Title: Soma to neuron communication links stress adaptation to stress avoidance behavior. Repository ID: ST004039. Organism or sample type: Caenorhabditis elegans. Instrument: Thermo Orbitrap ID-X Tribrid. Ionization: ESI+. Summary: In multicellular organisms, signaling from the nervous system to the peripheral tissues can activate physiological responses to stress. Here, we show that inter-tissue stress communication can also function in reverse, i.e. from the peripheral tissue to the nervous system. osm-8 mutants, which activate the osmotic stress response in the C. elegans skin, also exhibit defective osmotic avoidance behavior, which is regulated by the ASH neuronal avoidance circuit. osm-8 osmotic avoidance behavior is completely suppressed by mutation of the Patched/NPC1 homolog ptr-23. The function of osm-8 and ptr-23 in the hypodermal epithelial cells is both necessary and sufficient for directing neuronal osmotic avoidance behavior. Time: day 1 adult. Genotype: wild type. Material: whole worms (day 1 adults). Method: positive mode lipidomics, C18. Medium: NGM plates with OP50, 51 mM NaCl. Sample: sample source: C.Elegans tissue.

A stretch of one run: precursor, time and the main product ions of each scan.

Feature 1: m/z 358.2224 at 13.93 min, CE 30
Major (30-100%): 59.2830, 59.4521, 61.8667, 62.8163, 75.8031, 80.1833, 159.3400

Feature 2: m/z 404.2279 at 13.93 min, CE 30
Major (30-100%): 63.9212, 65.3873, 215.9257

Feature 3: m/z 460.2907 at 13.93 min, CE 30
Major (30-100%): 70.9906, 95.9520, 142.8336, 145.9488, 328.6697, 383.3143

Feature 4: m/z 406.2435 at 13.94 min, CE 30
Major (30-100%): 51.3771, 86.3683, 150.3755, 180.7652

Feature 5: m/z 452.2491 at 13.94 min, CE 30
Major (30-100%): 56.0647, 138.9053, 167.8270, 323.9312, 434.4267

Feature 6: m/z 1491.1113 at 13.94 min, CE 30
Minor (0-5%): 184.0522
Moderate (5-30%): 265.2528, 603.5342, 606.5425, 774.5986
Major (30-100%): 184.0731, 604.5377, 605.5419

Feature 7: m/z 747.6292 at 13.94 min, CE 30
Moderate (5-30%): 606.5424
Major (30-100%): 184.0732

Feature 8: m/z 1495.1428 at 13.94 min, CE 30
Minor (0-5%): 184.0524
Moderate (5-30%): 185.0758, 359.2578, 603.5371, 604.5378
Major (30-100%): 184.0732

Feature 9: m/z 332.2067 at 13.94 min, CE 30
Major (30-100%): 51.9854, 78.8819, 79.8734, 83.8855, 92.9785, 103.9940, 113.1030, 114.9280, 116.0243, 141.9168, 145.1818, 160.1423, 169.0867, 172.9746, 178.8241, 178.9013, 226.1877, 262.0462, 271.2349, 285.3130, 311.1922, 327.1884

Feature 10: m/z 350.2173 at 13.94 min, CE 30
Major (30-100%): 59.0654, 73.3203, 103.6141, 121.2310, 123.0801, 204.4100

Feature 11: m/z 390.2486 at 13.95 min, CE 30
Moderate (5-30%): 71.0856, 74.0968, 101.1386, 309.7982
Major (30-100%): 149.0232

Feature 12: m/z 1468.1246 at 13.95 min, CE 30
Moderate (5-30%): 359.2561, 521.3150, 730.4751, 749.5855
Major (30-100%): 184.0731, 577.5156

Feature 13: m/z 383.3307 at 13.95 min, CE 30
Moderate (5-30%): 51.6083, 52.1880, 54.2704, 68.0707, 79.5013, 87.6212, 161.4837
Major (30-100%): 383.3303

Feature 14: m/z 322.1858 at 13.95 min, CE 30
Major (30-100%): 61.5445, 78.7441, 111.0809

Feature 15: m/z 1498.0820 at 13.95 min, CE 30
Moderate (5-30%): 355.3220, 748.5944, 836.2120, 1084.5941
Major (30-100%): 184.0729, 577.5181, 639.5359

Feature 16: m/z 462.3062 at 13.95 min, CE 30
Major (30-100%): 51.7811, 75.6721, 230.5294, 239.4256

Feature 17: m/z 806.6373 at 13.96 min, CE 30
Minor (0-5%): 86.0335
Moderate (5-30%): 465.2558, 785.3597
Major (30-100%): 184.0731

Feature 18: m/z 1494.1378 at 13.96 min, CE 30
Minor (0-5%): 775.6046
Moderate (5-30%): 185.0760, 603.5323, 604.5392
Major (30-100%): 184.0731

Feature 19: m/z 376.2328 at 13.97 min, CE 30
Major (30-100%): 89.0262, 97.0644, 222.2739, 319.3934

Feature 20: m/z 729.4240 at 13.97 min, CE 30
Moderate (5-30%): 110.0746, 170.1137, 428.2546
Major (30-100%): 427.2515

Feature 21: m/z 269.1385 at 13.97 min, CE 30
Major (30-100%): 51.3135, 199.1332

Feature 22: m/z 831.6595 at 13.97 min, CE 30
Moderate (5-30%): 88.1120, 603.5320
Major (30-100%): 184.0733

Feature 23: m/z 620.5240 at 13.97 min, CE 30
Major (30-100%): 184.0731, 416.1471, 490.3052, 526.7008

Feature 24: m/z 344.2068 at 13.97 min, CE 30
Major (30-100%): 57.7814, 59.9024, 121.0484, 150.5908, 205.7692

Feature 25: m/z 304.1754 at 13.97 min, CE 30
Major (30-100%): 50.1068, 55.0584, 115.4800, 124.0496, 197.4108, 220.5110

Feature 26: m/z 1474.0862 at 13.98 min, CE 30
Moderate (5-30%): 359.3819, 895.1612
Major (30-100%): 577.5208, 615.5328

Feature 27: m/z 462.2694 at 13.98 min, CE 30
Major (30-100%): 72.8265, 117.1426, 204.5960, 236.9808, 252.4564

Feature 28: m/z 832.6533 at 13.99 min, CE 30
Moderate (5-30%): 774.5988
Major (30-100%): 184.0731

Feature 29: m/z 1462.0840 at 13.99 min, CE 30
Moderate (5-30%): 265.2517, 578.5209, 604.5375
Major (30-100%): 577.5188, 603.5344

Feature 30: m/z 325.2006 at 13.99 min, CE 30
Major (30-100%): 54.4190, 63.9998, 85.0710

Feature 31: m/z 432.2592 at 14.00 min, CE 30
Major (30-100%): 59.2298, 65.4296, 65.5913, 67.1627, 73.2121, 88.1120, 122.6404, 281.7693

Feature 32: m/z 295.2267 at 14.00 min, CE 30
Major (30-100%): 61.8030, 79.1321, 110.5445, 166.0266, 261.6578

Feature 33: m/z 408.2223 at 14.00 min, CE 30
Major (30-100%): 88.9378, 123.0799, 223.7773, 281.8427

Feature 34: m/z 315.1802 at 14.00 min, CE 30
Major (30-100%): 122.6036, 126.7515, 148.0089, 204.4442, 285.8217

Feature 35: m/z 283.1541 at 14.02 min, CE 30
Major (30-100%): 59.1417, 135.2993, 174.0486, 269.9746

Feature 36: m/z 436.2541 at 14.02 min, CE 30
Moderate (5-30%): 50.5747, 78.7087, 117.9319, 119.2302, 123.6016, 176.6535
Major (30-100%): 139.7024, 149.0235

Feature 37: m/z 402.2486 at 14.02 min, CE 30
Major (30-100%): 84.8838, 96.0284, 149.1436, 229.0892

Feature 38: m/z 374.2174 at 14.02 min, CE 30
Major (30-100%): 51.8370, 55.0681, 57.3703, 96.4297

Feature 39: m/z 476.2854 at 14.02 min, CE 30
Major (30-100%): 65.2186, 83.5947, 96.3989, 116.4927, 145.9855, 156.4110, 157.4148, 476.2794

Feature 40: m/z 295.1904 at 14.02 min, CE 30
Major (30-100%): 227.6892

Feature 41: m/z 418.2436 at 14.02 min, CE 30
Major (30-100%): 50.5793, 72.7035, 73.4540, 84.9262, 237.6512, 249.9875

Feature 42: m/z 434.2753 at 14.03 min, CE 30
Major (30-100%): 71.2532, 73.9269, 85.1464, 88.1120, 96.6016, 116.2531, 321.7500

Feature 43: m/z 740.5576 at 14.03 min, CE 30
Moderate (5-30%): 85.1010, 108.9251, 465.7268, 501.5502, 546.6055, 657.7003, 714.1214, 732.1071
Major (30-100%): 120.9660, 164.0081, 577.5219, 599.5118, 697.4787

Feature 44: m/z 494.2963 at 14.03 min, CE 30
Major (30-100%): 155.8309, 178.8549, 243.1235, 375.9861, 379.3654

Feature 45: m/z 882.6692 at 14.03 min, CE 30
Moderate (5-30%): 331.8815
Major (30-100%): 184.0726

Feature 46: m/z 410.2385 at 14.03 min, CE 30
Major (30-100%): 124.5954, 145.3474, 157.8679

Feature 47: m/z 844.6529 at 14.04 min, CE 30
Moderate (5-30%): 786.5991
Major (30-100%): 184.0731

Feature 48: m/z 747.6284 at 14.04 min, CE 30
Moderate (5-30%): 185.0770, 605.5477, 606.5447
Major (30-100%): 184.0731

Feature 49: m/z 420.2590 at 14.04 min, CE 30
Major (30-100%): 55.5074, 109.0779, 123.5568, 145.6488, 402.6801

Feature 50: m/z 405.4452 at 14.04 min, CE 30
Major (30-100%): 50.9843, 69.0700, 83.0856, 85.0165, 85.1010, 97.1013, 111.1166, 222.2552, 228.1765

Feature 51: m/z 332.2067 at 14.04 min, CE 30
Major (30-100%): 75.3804, 90.2467, 91.5437, 94.0717, 95.3776

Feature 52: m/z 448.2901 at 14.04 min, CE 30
Major (30-100%): 65.5338, 88.1120, 144.9443, 318.2092

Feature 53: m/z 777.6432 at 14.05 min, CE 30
Moderate (5-30%): 185.0764, 186.0775
Major (30-100%): 184.0731

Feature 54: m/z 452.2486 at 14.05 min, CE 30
Major (30-100%): 66.0517, 89.0596, 113.8631, 121.1456, 302.3034, 447.2658

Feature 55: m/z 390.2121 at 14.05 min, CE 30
Moderate (5-30%): 88.1125, 90.1190, 156.1971, 314.2137
Major (30-100%): 149.0232

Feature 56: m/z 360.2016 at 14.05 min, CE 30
Major (30-100%): 55.4285, 67.2766, 71.7825, 75.5397, 86.7337, 102.6440, 123.3264, 141.3699, 177.0429, 203.1888, 327.0942

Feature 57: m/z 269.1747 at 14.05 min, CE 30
Major (30-100%): 63.2780, 65.2723, 71.7588, 123.9796

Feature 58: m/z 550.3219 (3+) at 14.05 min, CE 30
Major (30-100%): 177.4850, 196.1052, 359.8995, 431.5700, 1091.5787

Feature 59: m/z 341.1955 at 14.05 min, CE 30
Major (30-100%): 92.1120, 97.0421, 113.9414, 237.0854

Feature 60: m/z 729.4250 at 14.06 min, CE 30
Moderate (5-30%): 101.5605, 169.5531
Major (30-100%): 427.2513

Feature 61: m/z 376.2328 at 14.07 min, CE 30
Major (30-100%): 61.3468, 86.0760

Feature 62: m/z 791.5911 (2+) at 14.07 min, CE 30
Moderate (5-30%): 185.0764, 186.0781, 187.0826, 201.0866, 239.6560, 435.0447, 625.5254, 808.5819
Major (30-100%): 184.0732

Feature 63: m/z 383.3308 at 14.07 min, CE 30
Moderate (5-30%): 133.8554, 212.2099, 214.8128
Major (30-100%): 383.3318
